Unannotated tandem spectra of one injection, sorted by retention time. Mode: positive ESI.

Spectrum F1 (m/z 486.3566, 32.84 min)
Strong:
399.2613 468.3780 469.2410
Medium:
355.9963 398.2407 401.1466 410.3180 411.8918 426.2124 427.1551 428.2381 441.6591 443.8508 450.2819 451.3228 467.4084
Weak:
386.0930 442.5218

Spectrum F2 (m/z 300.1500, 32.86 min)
Strong:
199.1227 200.0948 282.2235 283.1262
Medium:
168.1786 211.0839 223.1400 226.0889 240.1900 242.0990 244.2807 254.2536 258.1454 259.0598 264.0417 265.1834 272.3207 281.2495

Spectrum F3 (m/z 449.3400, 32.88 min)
Strong:
335.1596 389.1885 431.2185 432.2686
Medium:
141.1588 239.1440 289.0675 290.1738 291.1842 319.1945 361.3199 363.9288 369.3492 387.3419 391.2463 403.2652 405.2959 413.2467

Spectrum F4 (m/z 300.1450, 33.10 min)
Strong:
199.1877 200.1589 240.2082 282.3258 283.2489
Medium:
212.1577 223.2088 226.2743 237.2380 243.1237 254.2336 256.2075 258.2008 259.1126 264.2041 265.2657 281.1708
Weak:
241.1791

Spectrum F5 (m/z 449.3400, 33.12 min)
Strong:
335.2060 389.2069 391.1423 431.3268 432.3069
Medium:
142.1893 239.1475 290.3188 291.1791 309.2420 319.2460 349.2476 369.3890 387.3842 403.2260 405.3689 413.3804 430.4734

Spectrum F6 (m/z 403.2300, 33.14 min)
Strong:
283.2851 284.2841 329.1302
Medium:
385.3099
Weak:
273.0401 343.2834 345.1179 359.0703 361.3387 384.3222 386.2980

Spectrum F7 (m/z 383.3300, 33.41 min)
Strong:
323.1840 365.2501
Medium:
123.0383 137.0358 157.1812 163.1472 239.1758 247.2069 253.0919 269.0912 281.2002 295.1395 301.1403 309.2497 325.2292 327.0873 347.2917 366.2981

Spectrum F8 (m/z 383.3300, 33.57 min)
Strong:
365.2287 383.3273
Medium:
253.1631 295.1115 323.2061 327.0702
Weak:
123.0743 137.0847 157.0878 163.1325 239.1866 267.0602 301.2096 309.1786 325.1257 337.2165 347.2192 366.2234

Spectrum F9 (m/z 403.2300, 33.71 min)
Strong:
283.3036 284.2839 329.1531
Medium:
385.3026
Weak:
272.9500 343.2004 361.3928 367.2780 384.2752 386.2957

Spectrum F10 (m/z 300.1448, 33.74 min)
Strong:
199.1121 282.1953 283.1312
Medium:
200.0898 225.1918 240.1524 241.1110 242.0913 243.0956 244.0745 254.1828 256.2116 258.0602 259.0257 264.2567 265.1966 281.2822
Weak:
272.1889

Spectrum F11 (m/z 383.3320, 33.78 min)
Strong:
323.1460 365.2539
Medium:
137.1294 157.0870 163.0626 225.1310 239.1428 247.1482 253.1629 295.2084 301.2215 309.1289 325.1559 327.0435 337.2227 341.1848 347.1974 366.1449

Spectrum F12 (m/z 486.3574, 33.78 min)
Strong:
119.0228 123.0427 220.0080 229.8649 350.8249 350.8502 395.8919

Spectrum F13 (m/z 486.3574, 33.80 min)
Strong:
399.2694 468.3120 469.3125
Medium:
401.1083 426.2469 427.3467 428.2934 441.3536 450.1856 451.2711 467.4304
Weak:
356.1627 372.3011 397.4739 398.2282 425.1970 429.1853 440.2396

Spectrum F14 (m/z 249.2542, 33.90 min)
Strong:
118.1347 132.1413
Medium:
231.1626
Weak:
189.0372 207.1053

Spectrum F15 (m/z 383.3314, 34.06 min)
Strong:
323.1115 327.1418 365.2719
Medium:
123.0021 137.0612 157.1080 163.1417 225.1735 247.2037 253.1346 271.0112 283.1379 295.0928 301.2584 309.1465 325.1620 337.3188 366.2446

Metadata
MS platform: LTQ Velos ETD
Run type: pooled QC
Method: LC-MS/MS lipidomics, positive mode
Data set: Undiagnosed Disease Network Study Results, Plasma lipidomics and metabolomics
